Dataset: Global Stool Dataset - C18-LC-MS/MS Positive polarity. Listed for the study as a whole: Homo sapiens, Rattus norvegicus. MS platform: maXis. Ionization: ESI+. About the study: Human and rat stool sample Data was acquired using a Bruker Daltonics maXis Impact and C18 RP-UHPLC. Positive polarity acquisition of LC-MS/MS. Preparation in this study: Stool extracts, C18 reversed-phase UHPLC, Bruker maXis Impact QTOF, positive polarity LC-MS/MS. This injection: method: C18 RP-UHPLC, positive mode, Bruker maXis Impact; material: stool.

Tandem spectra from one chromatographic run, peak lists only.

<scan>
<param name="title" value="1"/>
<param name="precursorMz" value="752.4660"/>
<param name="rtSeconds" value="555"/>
<mz_array>133.1010 162.0237 165.0940 166.0980 168.1018 179.0516 179.1139 180.0521 180.1042 181.0471 215.0508 233.0643 234.0644 291.0694 308.0965 309.0970 310.0977 343.2399 344.2354 359.2273 427.3647 699.5417</mz_array>
<intensity_array>47 140 310 85 70 514 38 47 48 67 47 246 59 56 999 137 47 40 39 54 129 47</intensity_array>
</scan>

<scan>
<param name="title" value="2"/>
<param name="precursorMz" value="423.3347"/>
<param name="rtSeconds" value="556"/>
<mz_array>109.1037 133.1049 135.0822 135.1193 145.0995 147.1182 149.0980 151.0763 159.1204 161.1336 165.0934 165.1241 175.1145 175.1507 177.0963 177.1301 189.1218 191.1106 192.1153 205.1274 213.1710 249.2253</mz_array>
<intensity_array>317 174 364 169 201 206 409 999 173 291 380 200 264 171 240 174 168 269 209 559 203 165</intensity_array>
</scan>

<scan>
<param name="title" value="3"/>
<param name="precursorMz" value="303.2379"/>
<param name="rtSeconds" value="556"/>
<mz_array>95.0876 105.0725 107.0870 119.0877 121.1030 131.0876 133.1042 135.1189 145.1033 147.1190 149.1342 159.1200 161.1348 173.1340 175.1513 187.1499 189.1661 193.1267 207.1411 211.1510 227.1836 229.1973</mz_array>
<intensity_array>312 736 935 999 616 375 775 268 410 741 305 289 896 293 287 359 453 270 253 216 309 654</intensity_array>
</scan>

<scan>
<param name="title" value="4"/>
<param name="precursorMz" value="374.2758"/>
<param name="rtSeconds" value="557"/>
<mz_array>107.0869 109.1037 110.0601 123.0464 124.0466 131.0507 131.0878 133.0644 135.1206 144.0912 145.0677 149.0608 149.1340 157.0661 160.1294 161.1351 163.0775 301.1810 302.1865 355.2577 356.2735 374.2775</mz_array>
<intensity_array>86 93 91 999 84 99 82 88 88 94 102 227 93 82 88 82 238 165 83 110 171 990</intensity_array>
</scan>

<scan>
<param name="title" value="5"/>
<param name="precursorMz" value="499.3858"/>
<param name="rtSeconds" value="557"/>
<mz_array>131.0893 133.1065 149.0997 161.1360 163.1494 165.0911 173.1293 189.1658 203.1826 229.0777 231.1656 241.0705 337.2778 362.1860 363.1551 415.3217 451.9019 469.3734 470.3810 496.3583 497.3345 499.3848</mz_array>
<intensity_array>73 103 71 85 76 128 73 88 83 105 69 69 85 76 87 244 74 216 69 79 188 999</intensity_array>
</scan>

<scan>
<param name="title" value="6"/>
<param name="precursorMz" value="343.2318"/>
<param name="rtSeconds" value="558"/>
<mz_array>105.0379 114.0919 130.0473 130.9852 131.0762 133.9708 135.1181 145.1366 147.0828 149.1338 161.1296 164.1113 170.1181 171.1412 172.1281 179.1334 205.1186 243.1832 252.1136 280.3136 285.2159 343.2312</mz_array>
<intensity_array>32 32 34 42 35 32 71 37 35 66 49 36 33 33 84 41 34 37 40 33 41 999</intensity_array>
</scan>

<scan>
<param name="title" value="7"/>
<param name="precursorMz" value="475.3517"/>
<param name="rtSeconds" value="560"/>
<mz_array>95.0898 121.1004 123.1220 135.1180 137.0957 147.1216 149.0972 159.1185 161.1331 165.0939 166.0972 177.0969 185.1343 191.1107 191.1809 201.1626 203.1083 205.1235 205.1628 217.1247 439.3195 440.3249</mz_array>
<intensity_array>75 62 54 53 80 88 106 94 80 999 52 102 73 73 95 55 57 141 54 60 60 49</intensity_array>
</scan>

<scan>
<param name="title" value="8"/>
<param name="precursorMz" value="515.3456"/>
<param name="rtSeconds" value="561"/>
<mz_array>125.0624 135.1194 180.1040 187.1551 225.1286 229.1602 261.2018 281.2195 299.1365 337.2526 377.2790 429.1782 471.2596 479.3305 481.3014 495.3034 495.3495 497.3345 497.4097 498.3338 513.3571 515.3452</mz_array>
<intensity_array>96 71 175 137 106 112 85 81 84 84 78 83 77 101 91 80 115 378 86 254 204 999</intensity_array>
</scan>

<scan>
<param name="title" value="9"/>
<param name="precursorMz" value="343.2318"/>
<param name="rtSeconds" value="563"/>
<mz_array>93.0716 113.0921 117.0726 123.1176 129.9274 141.0589 145.0996 147.1200 149.0989 149.1356 151.0778 154.0411 159.1188 173.9404 176.1284 196.1295 202.1631 236.0971 323.1685 327.2514 341.2506 343.2328</mz_array>
<intensity_array>88 114 121 98 98 103 128 144 89 99 95 109 96 88 95 91 92 118 93 89 111 999</intensity_array>
</scan>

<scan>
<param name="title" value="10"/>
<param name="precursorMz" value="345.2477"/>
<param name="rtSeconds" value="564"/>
<mz_array>95.9860 97.0620 109.9958 124.1255 127.0772 131.0731 133.1052 137.0603 149.0981 159.1153 170.0616 177.1378 183.1350 226.8737 231.1391 245.1065 251.1369 255.2253 326.0627 337.1570 343.2310 345.2501</mz_array>
<intensity_array>90 106 103 103 108 176 157 105 123 179 112 93 100 93 130 90 106 103 100 120 525 999</intensity_array>
</scan>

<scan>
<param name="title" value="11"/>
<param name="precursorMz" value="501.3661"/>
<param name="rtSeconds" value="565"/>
<mz_array>135.1179 149.1013 149.1297 161.1319 187.1553 189.0899 189.1282 191.1070 201.1236 209.1261 229.1597 239.1816 253.1981 263.1645 305.1842 315.1682 327.1853 335.2668 417.3043 485.3377 499.3818 501.3677</mz_array>
<intensity_array>41 40 43 48 38 49 48 44 52 53 48 39 41 38 58 45 59 43 38 50 229 999</intensity_array>
</scan>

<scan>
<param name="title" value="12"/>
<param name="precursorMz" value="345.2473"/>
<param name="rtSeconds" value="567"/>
<mz_array>91.0558 95.0205 96.9993 110.0645 129.0747 134.1299 145.0711 149.1356 151.0754 155.0915 159.0801 163.0736 165.1617 182.0938 213.1010 257.1033 260.1850 283.3007 299.2025 311.6911 343.2271 345.2448</mz_array>
<intensity_array>121 106 123 109 102 125 210 143 126 112 106 143 101 112 101 101 110 109 104 115 468 999</intensity_array>
</scan>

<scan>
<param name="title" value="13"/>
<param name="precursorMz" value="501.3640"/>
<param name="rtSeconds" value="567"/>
<mz_array>121.1275 149.1313 159.1205 171.0817 185.1347 187.0779 219.1483 221.1584 235.1586 279.2369 293.2113 293.2463 326.2312 350.2160 417.2876 469.3659 481.3750 484.3574 485.3213 499.3825 499.4797 501.3629</mz_array>
<intensity_array>60 90 121 58 67 76 60 79 71 69 63 62 60 60 73 64 68 58 58 630 74 999</intensity_array>
</scan>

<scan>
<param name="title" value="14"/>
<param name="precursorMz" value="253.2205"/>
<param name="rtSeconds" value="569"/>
<mz_array>95.0884 130.0680 157.0941 167.0695 174.0683 175.0774 176.0867 180.0736 181.0806 182.0863 183.0927 188.0865 189.0945 191.1105 195.0983 196.1031 197.1118 200.0852 203.1135 205.1091 217.1099 226.1140</mz_array>
<intensity_array>85 92 91 93 89 91 97 85 141 195 98 371 396 121 236 999 83 101 126 102 142 424</intensity_array>
</scan>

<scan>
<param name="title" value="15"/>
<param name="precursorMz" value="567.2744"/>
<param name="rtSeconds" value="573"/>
<mz_array>112.0779 141.0544 149.0642 155.0803 159.0782 162.0195 173.1326 192.1076 201.1671 225.0607 294.2224 373.1159 458.2185 479.2246 486.1988 493.2536 539.2825 540.2811 549.2669 565.2527 565.3782 567.2719</mz_array>
<intensity_array>64 70 65 100 69 61 68 67 61 60 89 61 74 65 119 79 199 75 117 143 127 999</intensity_array>
</scan>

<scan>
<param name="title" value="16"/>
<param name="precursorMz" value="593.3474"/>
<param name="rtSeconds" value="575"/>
<mz_array>180.1059 181.1103 257.1658 259.1501 271.1475 273.1665 289.1623 293.2152 299.1450 300.1485 301.1616 302.1647 303.1653 305.1921 325.2209</mz_array>
<intensity_array>438 41 11 14 13 25 11 12 180 41 999 208 35 31 13</intensity_array>
</scan>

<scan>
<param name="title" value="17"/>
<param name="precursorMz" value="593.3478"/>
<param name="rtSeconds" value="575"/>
<mz_array>159.1204 180.1054 181.1081 182.1113 273.1640 299.1458 300.1462 301.1617 302.1643 303.1660 305.1922 470.2774</mz_array>
<intensity_array>11 475 63 10 34 71 16 999 207 34 25 12</intensity_array>
</scan>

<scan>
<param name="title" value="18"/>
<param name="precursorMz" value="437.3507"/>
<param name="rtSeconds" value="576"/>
<mz_array>119.0878 121.1056 133.1043 137.0621 138.0693 145.1030 147.1205 149.0990 159.1203 161.1338 163.0810 166.0986 173.1365 175.1552 177.0944 177.1657 189.1702 201.1688 203.1837 213.1672 391.3461 437.3514</mz_array>
<intensity_array>350 367 520 999 318 363 407 210 652 519 275 271 304 289 411 256 947 704 855 239 219 421</intensity_array>
</scan>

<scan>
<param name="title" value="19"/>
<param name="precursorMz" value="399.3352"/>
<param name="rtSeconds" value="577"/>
<mz_array>95.0895 107.0905 109.1030 121.0971 123.1225 128.0652 135.0818 137.0630 137.1344 149.0984 151.0785 161.1329 163.0789 173.1304 177.0938 178.0966 190.1713 191.1105 199.0779 205.1267 217.1244 272.1333</mz_array>
<intensity_array>48 49 59 44 72 43 43 999 75 54 91 44 120 45 390 65 43 198 43 69 44 79</intensity_array>
</scan>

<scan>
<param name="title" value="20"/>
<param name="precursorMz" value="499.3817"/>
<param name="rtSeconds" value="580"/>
<mz_array>109.1059 165.0971 175.0779 177.0957 181.1206 189.1702 201.1729 202.1678 203.1864 223.0964 225.1945 257.1517 267.1184 323.2616 333.2684 337.2824 347.2715 464.3348 481.3387 482.3282 497.3666 499.3835</mz_array>
<intensity_array>133 111 93 88 86 144 118 88 94 97 94 100 115 162 87 85 101 165 100 124 180 999</intensity_array>
</scan>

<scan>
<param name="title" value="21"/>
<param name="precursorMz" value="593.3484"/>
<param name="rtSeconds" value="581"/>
<mz_array>133.1035 147.1194 161.1378 180.1056 181.1091 245.2303 263.2439 273.1663 281.2523 293.2153 294.2165 299.1440 301.1617 302.1635 303.1704 305.1924 321.2466 322.2504 323.1908 466.2423 467.2538 591.3967</mz_array>
<intensity_array>11 11 12 407 30 25 39 30 26 80 24 17 999 190 30 23 34 12 25 11 12 14</intensity_array>
</scan>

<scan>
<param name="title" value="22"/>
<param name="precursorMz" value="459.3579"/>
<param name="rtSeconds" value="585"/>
<mz_array>105.0734 109.1071 119.0879 121.1038 133.1061 136.0790 147.1210 149.0996 150.1024 151.0767 163.0838 165.0595 165.0938 175.1513 177.0893 191.1819 199.1486 203.1475 204.1927 245.1916 257.2323 457.3399</mz_array>
<intensity_array>31 25 49 25 27 73 23 999 102 26 23 60 210 43 24 24 29 36 24 24 28 24</intensity_array>
</scan>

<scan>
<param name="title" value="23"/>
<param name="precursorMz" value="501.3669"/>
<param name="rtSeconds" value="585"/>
<mz_array>143.0876 149.1350 151.0735 161.0977 180.1043 190.1277 291.2377 323.2543 323.2798 335.2678 347.2746 354.6542 415.3405 444.3137 481.3407 483.3615 485.3434 485.3851 498.3806 499.3595 499.4787 501.3657</mz_array>
<intensity_array>47 35 55 41 43 37 46 46 52 49 46 39 37 72 147 61 42 40 80 389 37 999</intensity_array>
</scan>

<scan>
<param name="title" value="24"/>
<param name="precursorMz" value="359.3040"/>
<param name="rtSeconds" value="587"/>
<mz_array>95.0887 107.0889 109.1045 121.1044 133.1039 135.1203 145.1053 147.1198 149.1355 151.1147 159.1194 161.1366 163.1523 175.1516 177.1317 177.1684 189.1675 195.1420 203.1836 209.1584 235.1744 359.3024</mz_array>
<intensity_array>236 421 470 499 295 999 221 273 868 188 196 363 723 284 314 235 245 450 233 185 220 574</intensity_array>
</scan>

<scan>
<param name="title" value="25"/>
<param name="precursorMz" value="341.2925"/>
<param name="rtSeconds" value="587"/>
<mz_array>105.0712 107.0894 109.1033 119.0877 121.1046 135.1227 139.1160 145.1039 149.1352 159.1179 161.1354 173.1348 175.1523 187.1512 189.1693 199.1503 201.1696 213.1683 215.1842 229.2029 323.2841 341.2884</mz_array>
<intensity_array>442 285 422 322 338 464 321 353 282 683 653 310 425 422 317 299 403 623 300 364 999 339</intensity_array>
</scan>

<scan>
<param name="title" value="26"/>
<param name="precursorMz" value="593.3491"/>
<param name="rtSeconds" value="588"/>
<mz_array>180.1056 181.1110 273.1670 293.2154 299.1426 301.1622 302.1639 303.1731 305.1935 321.2465 325.2181 327.2362 345.1918 466.2469 467.2491 470.2699 509.2605 551.2805 552.2838 590.3853 591.3653 591.4070</mz_array>
<intensity_array>445 59 25 145 25 999 171 64 24 87 25 37 20 33 25 28 25 86 28 20 23 25</intensity_array>
</scan>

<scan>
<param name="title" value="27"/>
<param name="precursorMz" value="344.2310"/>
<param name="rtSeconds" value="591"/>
<mz_array>105.0373 105.0697 112.0768 135.0469 136.0496 140.1059 143.0898 145.0681 147.1205 149.0610 154.1230 163.0798 163.1502 168.1490 174.1087 177.0957 187.1191 195.1181 215.1889 222.1896 241.1313 344.2303</mz_array>
<intensity_array>30 44 78 999 102 33 35 53 45 55 79 79 32 36 32 33 42 32 42 66 32 181</intensity_array>
</scan>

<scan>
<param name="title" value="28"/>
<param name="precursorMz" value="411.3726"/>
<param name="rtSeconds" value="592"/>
<mz_array>105.0730 109.1040 121.1052 129.0738 135.1261 137.0612 137.1352 149.0998 150.1018 151.0788 156.0762 161.1357 165.0971 174.0956 177.0964 189.1362 191.1116 205.1263 206.1252 207.1658 282.0715 349.6710</mz_array>
<intensity_array>43 54 58 42 61 41 68 999 178 525 38 40 61 37 86 35 131 71 34 36 34 44</intensity_array>
</scan>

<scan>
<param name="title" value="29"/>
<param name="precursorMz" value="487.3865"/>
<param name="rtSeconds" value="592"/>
<mz_array>95.0879 119.0855 121.1059 149.0998 150.0879 171.1133 186.0900 187.0401 187.1505 189.1728 218.9033 255.2237 313.2203 321.2771 329.2506 333.2271 453.2616 454.3284 457.3887 485.3132 485.3687 487.3885</mz_array>
<intensity_array>41 52 53 70 37 39 39 41 56 38 37 46 51 59 49 43 39 39 37 75 189 999</intensity_array>
</scan>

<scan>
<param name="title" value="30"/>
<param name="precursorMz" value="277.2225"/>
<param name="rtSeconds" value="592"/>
<mz_array>58.0024 95.0918 105.0751 107.0879 108.9021 109.1024 121.0293 123.0804 132.0069 135.1197 148.0493 149.0271 150.1634 151.1344 178.0175 195.1015 197.0164 197.1391 199.0332 201.0658 215.0997 275.2812</mz_array>
<intensity_array>62 67 64 103 65 106 123 79 72 134 64 999 66 64 70 95 72 69 69 70 69 66</intensity_array>
</scan>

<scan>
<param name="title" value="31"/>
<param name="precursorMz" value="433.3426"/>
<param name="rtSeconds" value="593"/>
<mz_array>119.0874 121.1044 137.0629 147.1206 149.1019 150.1014 159.1199 163.0783 173.1352 177.0955 187.1552 191.1078 227.1789 253.2021 254.2035 255.2172 271.2111 272.2158 273.2254 289.2212 379.3003 433.3368</mz_array>
<intensity_array>130 105 211 224 79 91 150 78 132 218 72 117 82 606 163 108 999 286 89 175 72 85</intensity_array>
</scan>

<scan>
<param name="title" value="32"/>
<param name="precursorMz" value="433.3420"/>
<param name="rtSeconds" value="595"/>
<mz_array>107.0873 133.1016 143.0869 145.1040 147.1192 149.0991 159.1205 161.1359 162.1376 173.1361 177.0935 191.1115 211.1547 253.2001 254.2047 255.2115 271.2116 272.2150 273.2222 289.2231 290.2269 433.3362</mz_array>
<intensity_array>67 55 78 85 180 114 120 240 72 154 143 58 77 680 172 56 999 281 71 245 89 92</intensity_array>
</scan>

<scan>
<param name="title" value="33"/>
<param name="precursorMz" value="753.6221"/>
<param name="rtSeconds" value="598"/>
<mz_array>135.1201 149.1362 151.1145 163.1514 169.1256 177.1676 181.1259 191.1835 195.1421 203.1837 205.1628 209.1581 223.1739 231.2168 245.2314 249.1910 263.2063 323.2809 341.2921 342.2955 359.3041 360.3066</mz_array>
<intensity_array>75 123 37 95 42 83 51 45 113 35 36 64 45 35 43 99 74 110 161 45 999 233</intensity_array>
</scan>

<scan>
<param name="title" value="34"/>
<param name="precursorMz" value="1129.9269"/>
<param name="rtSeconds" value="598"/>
<mz_array>135.1197 149.1356 163.1517 169.1260 177.1676 191.1837 195.1424 205.1995 209.1577 223.1740 237.1898 245.2317 249.1902 263.2064 277.2213 323.2809 341.2924 342.2956 359.3057 360.3071 361.3094 699.5900</mz_array>
<intensity_array>18 40 32 34 27 25 38 20 31 33 24 34 35 30 20 51 145 41 999 285 35 15</intensity_array>
</scan>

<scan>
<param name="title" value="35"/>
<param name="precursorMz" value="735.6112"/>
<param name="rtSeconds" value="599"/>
<mz_array>95.0875 109.1058 135.1203 149.1361 163.1502 177.1326 177.1680 189.1683 191.1817 195.1426 217.2009 223.1723 235.1733 245.2307 249.1907 263.2046 277.2230 323.2796 324.2877 341.2903 359.3024 360.3070</mz_array>
<intensity_array>85 82 94 222 191 83 108 89 84 222 82 97 111 79 122 156 74 284 133 233 999 332</intensity_array>
</scan>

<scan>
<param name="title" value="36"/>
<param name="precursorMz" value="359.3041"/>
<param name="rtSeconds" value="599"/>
<mz_array>93.0724 95.0886 107.0882 109.1039 121.1043 123.1198 133.1042 135.1198 147.1199 149.1358 151.1150 161.1360 163.1516 175.1514 177.1314 177.1677 181.1262 187.1528 189.1685 195.1424 249.1895 359.3023</mz_array>
<intensity_array>157 293 519 492 574 177 273 999 267 649 140 174 336 132 196 223 151 126 173 200 169 279</intensity_array>
</scan>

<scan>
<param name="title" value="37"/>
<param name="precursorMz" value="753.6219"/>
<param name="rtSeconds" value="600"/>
<mz_array>135.1200 149.1358 163.1515 169.1255 177.1678 181.1259 191.1834 195.1424 203.1835 209.1581 223.1742 235.1750 245.2318 249.1901 263.2062 277.2227 323.2808 324.2839 341.2921 342.2952 359.3041 360.3062</mz_array>
<intensity_array>75 104 85 32 71 44 39 108 33 64 47 34 50 90 75 31 110 33 154 42 999 244</intensity_array>
</scan>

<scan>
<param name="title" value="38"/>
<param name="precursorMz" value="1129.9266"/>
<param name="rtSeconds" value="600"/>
<mz_array>135.1201 149.1356 151.1515 163.1517 169.1260 177.1680 191.1836 195.1423 205.1994 209.1579 223.1738 237.1897 245.2316 249.1903 263.2068 277.2224 323.2810 341.2928 342.2957 359.3055 360.3070 361.3094</mz_array>
<intensity_array>23 40 16 33 33 38 23 38 17 31 31 26 29 35 31 21 59 144 40 999 277 32</intensity_array>
</scan>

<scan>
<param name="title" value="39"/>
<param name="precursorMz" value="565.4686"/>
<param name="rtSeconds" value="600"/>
<mz_array>95.0878 107.0875 109.1036 121.1043 135.1202 149.1352 151.1147 163.1508 177.1687 181.1266 195.1415 203.1833 209.1588 217.1991 235.1742 245.2311 249.1910 263.2072 323.2809 341.2918 359.3036 360.3060</mz_array>
<intensity_array>83 104 77 163 237 321 89 227 154 124 231 101 182 110 81 103 182 112 195 167 999 280</intensity_array>
</scan>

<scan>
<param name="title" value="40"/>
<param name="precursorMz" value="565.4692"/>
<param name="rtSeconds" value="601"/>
<mz_array>107.0883 109.1047 121.1043 135.1193 149.1347 151.1156 163.1517 177.1693 189.1673 195.1419 203.1834 205.1626 209.1563 217.1999 223.1720 235.1734 249.1908 263.2057 323.2791 341.2921 359.3036 360.3071</mz_array>
<intensity_array>96 187 92 470 301 117 285 90 105 260 137 99 125 102 95 114 216 140 241 168 999 282</intensity_array>
</scan>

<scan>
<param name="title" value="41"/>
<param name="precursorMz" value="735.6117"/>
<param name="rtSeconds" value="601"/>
<mz_array>135.1195 149.1358 151.1159 163.1505 164.1556 167.1165 177.1667 181.1244 191.1842 195.1430 203.1806 205.1654 205.1953 209.1585 237.1901 245.2296 249.1922 263.2040 323.2793 341.2927 359.3030 360.3055</mz_array>
<intensity_array>136 156 81 115 75 72 140 79 76 192 85 77 77 104 71 107 193 100 220 195 999 291</intensity_array>
</scan>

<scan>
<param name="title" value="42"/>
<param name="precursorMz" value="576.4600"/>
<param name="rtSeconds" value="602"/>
<mz_array>135.1198 136.1217 149.0254 149.1350 151.1155 175.1559 181.1265 189.1667 195.1422 203.1843 205.1637 223.1717 232.2198 249.1948 263.2025 301.1477 302.1537 323.2749 341.2897 359.3005 360.3037 399.2937</mz_array>
<intensity_array>67 66 98 108 75 84 86 67 74 116 74 69 71 83 83 999 146 135 332 307 132 156</intensity_array>
</scan>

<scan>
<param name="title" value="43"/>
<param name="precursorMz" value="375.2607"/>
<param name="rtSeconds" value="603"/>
<mz_array>70.9042 95.0849 107.0889 121.1053 135.1211 136.1215 145.1047 159.1310 161.1322 175.1456 177.0736 177.1348 195.1557 197.1228 201.1649 287.2184 323.2896 353.2076 355.2721 357.2874 373.2868 375.2577</mz_array>
<intensity_array>105 139 125 147 248 139 203 112 150 129 102 126 129 150 157 116 133 125 154 127 180 999</intensity_array>
</scan>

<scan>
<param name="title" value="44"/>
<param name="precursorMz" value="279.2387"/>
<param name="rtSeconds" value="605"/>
<mz_array>95.0933 106.8914 107.0893 109.1050 121.0305 122.0377 131.0924 133.1046 137.0935 147.1184 148.9945 149.0276 150.0302 151.0281 152.1139 161.1340 179.1071 179.1544 199.1207 203.1840 247.2502 257.1470</mz_array>
<intensity_array>15 14 22 24 120 19 27 18 19 27 15 999 144 45 14 28 14 16 18 14 14 14</intensity_array>
</scan>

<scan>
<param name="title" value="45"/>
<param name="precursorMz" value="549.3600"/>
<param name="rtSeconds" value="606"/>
<mz_array>151.0737 171.1202 177.1121 180.1061 181.1095 210.1237 213.1679 229.1761 230.1804 245.1734 249.1824 256.9127 257.1241 257.1712 258.1741 259.1799 297.1700 305.1946 422.2646 478.2448 547.3112 547.3724</mz_array>
<intensity_array>14 14 12 115 18 11 23 81 24 13 14 11 11 999 172 26 12 15 15 11 13 29</intensity_array>
</scan>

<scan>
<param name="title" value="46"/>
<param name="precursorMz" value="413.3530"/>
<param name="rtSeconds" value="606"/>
<mz_array>95.0904 123.0452 123.0846 123.1213 135.0851 137.0670 149.0983 151.0788 151.1094 152.0827 157.1007 161.1395 163.0749 165.0933 177.0926 183.1230 189.0966 191.1116 192.1143 204.1163 205.1263 219.1431</mz_array>
<intensity_array>30 32 58 59 59 32 93 999 32 118 30 36 44 97 81 32 36 352 73 33 68 46</intensity_array>
</scan>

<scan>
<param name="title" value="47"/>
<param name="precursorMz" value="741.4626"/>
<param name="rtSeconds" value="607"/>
<mz_array>114.0991 147.0850 149.1352 155.0721 173.0826 186.1284 251.1506 273.0646 274.2320 292.2447 321.2532 336.2757 361.2123 363.2335 414.2486 422.3418 433.2183 683.4611 684.4455 684.4893 722.4792 741.4586</mz_array>
<intensity_array>26 20 23 28 23 23 20 25 33 25 30 20 28 34 24 52 27 24 43 23 22 999</intensity_array>
</scan>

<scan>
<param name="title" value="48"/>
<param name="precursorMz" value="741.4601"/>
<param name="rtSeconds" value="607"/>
<mz_array>109.1059 131.0871 151.0836 155.0726 177.1219 180.1062 293.1949 321.2535 341.2929 351.1733 361.2123 363.2398 365.2386 421.3442 422.3315 471.3692 571.1638 683.4398 683.4902 739.3356 739.4585 741.4607</mz_array>
<intensity_array>20 24 21 25 26 23 21 21 23 21 25 24 20 21 31 24 23 43 20 26 39 999</intensity_array>
</scan>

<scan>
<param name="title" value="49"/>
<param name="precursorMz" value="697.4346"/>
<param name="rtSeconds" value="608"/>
<mz_array>121.1013 127.1069 155.0735 165.0977 169.0452 171.0865 181.1668 185.1391 293.2242 319.2315 321.2487 349.2841 375.2669 376.2602 400.3013 441.1069 639.4182 681.4498 694.4791 695.4598 695.5020 697.4336</mz_array>
<intensity_array>16 17 15 19 15 17 14 15 17 28 28 17 30 19 17 15 17 15 18 20 15 999</intensity_array>
</scan>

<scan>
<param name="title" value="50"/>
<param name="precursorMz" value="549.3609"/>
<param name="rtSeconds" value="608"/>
<mz_array>166.0926 177.1317 180.1071 181.1089 199.1271 205.1715 210.1210 229.1751 257.1723 258.1746 259.1801 263.1645 294.1346 301.2101 359.2568 408.2313 421.2858 453.2807 465.2452 473.3513 535.2618 547.3788</mz_array>
<intensity_array>23 24 190 29 21 24 28 51 999 203 26 22 23 25 23 23 24 23 55 22 24 62</intensity_array>
</scan>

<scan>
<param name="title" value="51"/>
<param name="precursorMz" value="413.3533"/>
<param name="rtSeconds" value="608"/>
<mz_array>107.0878 111.1208 119.0841 121.1045 123.0820 123.1154 130.0529 133.1064 137.1370 149.0987 151.0784 152.0811 159.0851 161.1065 165.0979 176.0854 177.0953 191.1114 192.1152 205.1310 227.1594 235.1778</mz_array>
<intensity_array>60 70 67 70 79 60 59 91 65 372 999 67 60 67 69 82 214 267 86 145 69 76</intensity_array>
</scan>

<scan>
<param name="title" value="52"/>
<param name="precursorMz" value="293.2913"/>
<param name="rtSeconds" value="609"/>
<mz_array>93.0713 95.0888 97.1018 107.0895 109.1045 110.1126 111.1205 121.1046 123.1200 135.1201 137.1361 149.1361 151.1507 163.1509 165.1669 177.1653 179.1810 181.1612 191.1845 205.1981 219.2220 275.2848</mz_array>
<intensity_array>200 518 74 283 999 73 91 183 458 233 311 365 145 268 140 93 98 91 192 292 86 98</intensity_array>
</scan>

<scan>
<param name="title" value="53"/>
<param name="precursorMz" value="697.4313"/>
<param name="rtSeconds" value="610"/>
<mz_array>146.0995 152.1507 165.0918 165.1610 294.2471 319.2392 321.1762 349.2797 373.2465 375.2599 376.2285 377.1790 378.2284 399.2705 422.3270 457.3687 639.4246 659.4099 694.4545 694.5247 695.4647 697.4332</mz_array>
<intensity_array>18 17 18 18 15 17 18 19 17 39 18 16 21 21 19 16 59 18 16 18 19 999</intensity_array>
</scan>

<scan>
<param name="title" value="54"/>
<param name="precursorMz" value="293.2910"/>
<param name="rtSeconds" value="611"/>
<mz_array>93.0710 95.0882 96.0924 105.0730 107.0887 109.1036 110.1031 111.1186 121.1029 123.1197 124.1246 127.1133 135.1208 137.1350 149.1357 151.1519 163.1505 165.1657 177.1670 205.2041 219.2160 233.2319</mz_array>
<intensity_array>134 610 119 179 424 999 120 174 352 623 216 115 498 343 699 302 470 375 240 252 150 145</intensity_array>
</scan>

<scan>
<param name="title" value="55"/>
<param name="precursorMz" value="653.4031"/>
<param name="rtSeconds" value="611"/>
<mz_array>104.0476 109.1056 155.0744 213.0871 215.1552 247.2059 292.2337 295.1839 327.2422 331.2259 343.2304 344.2273 345.2490 357.2381 375.3098 382.3637 432.2455 595.3972 596.3997 597.3957 651.4122 653.4021</mz_array>
<intensity_array>22 19 18 18 19 15 18 18 26 31 45 19 40 20 19 18 17 39 29 18 18 999</intensity_array>
</scan>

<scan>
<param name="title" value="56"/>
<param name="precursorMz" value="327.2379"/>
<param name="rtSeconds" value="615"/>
<mz_array>98.0129 123.1197 133.1095 137.0123 137.1403 141.1262 145.0959 147.1179 149.1353 152.1608 159.1214 161.1319 173.1510 186.2244 188.1576 256.2613 260.7481 266.1298 293.1124 314.9798 325.2200 327.2388</mz_array>
<intensity_array>134 133 105 148 117 106 97 193 189 100 102 159 112 252 158 118 100 111 100 100 212 999</intensity_array>
</scan>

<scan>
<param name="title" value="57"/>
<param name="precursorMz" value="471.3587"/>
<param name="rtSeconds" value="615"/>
<mz_array>119.0909 133.1050 137.1403 155.0150 161.1354 163.1516 165.0955 173.0934 179.1447 185.1148 185.1364 189.1304 189.1682 201.1654 335.2558 373.1802 431.2173 447.2303 449.2304 453.2446 469.3350 471.3537</mz_array>
<intensity_array>212 231 192 275 423 190 259 216 222 204 166 184 285 198 166 235 265 524 230 172 196 999</intensity_array>
</scan>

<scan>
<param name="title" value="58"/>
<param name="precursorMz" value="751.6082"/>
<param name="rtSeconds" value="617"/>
<mz_array>135.1206 147.1216 149.1352 161.1370 163.1523 175.1517 181.1267 195.1450 205.1671 221.1616 223.1748 229.1636 321.2671 339.2763 340.2814 341.2878 357.2890 358.2921 359.3008 360.3060 375.2997 376.3048</mz_array>
<intensity_array>87 81 91 79 50 92 45 65 45 45 44 46 59 340 113 57 999 356 228 53 244 74</intensity_array>
</scan>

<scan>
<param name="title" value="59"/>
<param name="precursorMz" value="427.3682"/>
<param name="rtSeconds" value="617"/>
<mz_array>95.0876 109.1066 123.1212 137.1015 137.1349 149.0991 150.1018 151.0785 163.0774 165.0959 166.0993 167.1031 177.0967 179.1087 187.1162 190.1035 191.1096 205.1284 206.1322 321.2122 324.3294 427.3743</mz_array>
<intensity_array>23 31 22 60 20 229 23 78 42 999 120 21 32 36 21 32 59 191 26 16 19 17</intensity_array>
</scan>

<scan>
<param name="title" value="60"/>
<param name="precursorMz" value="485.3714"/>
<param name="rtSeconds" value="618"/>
<mz_array>93.0742 97.9754 123.0501 124.1307 130.0592 135.0859 146.1165 157.1092 165.0954 175.1504 187.0401 188.0744 197.1417 227.1623 271.9003 283.1955 321.2795 339.2291 428.3764 467.3762 483.3303 485.3738</mz_array>
<intensity_array>61 40 36 40 42 38 44 38 44 37 64 67 36 43 39 38 57 48 38 52 88 999</intensity_array>
</scan>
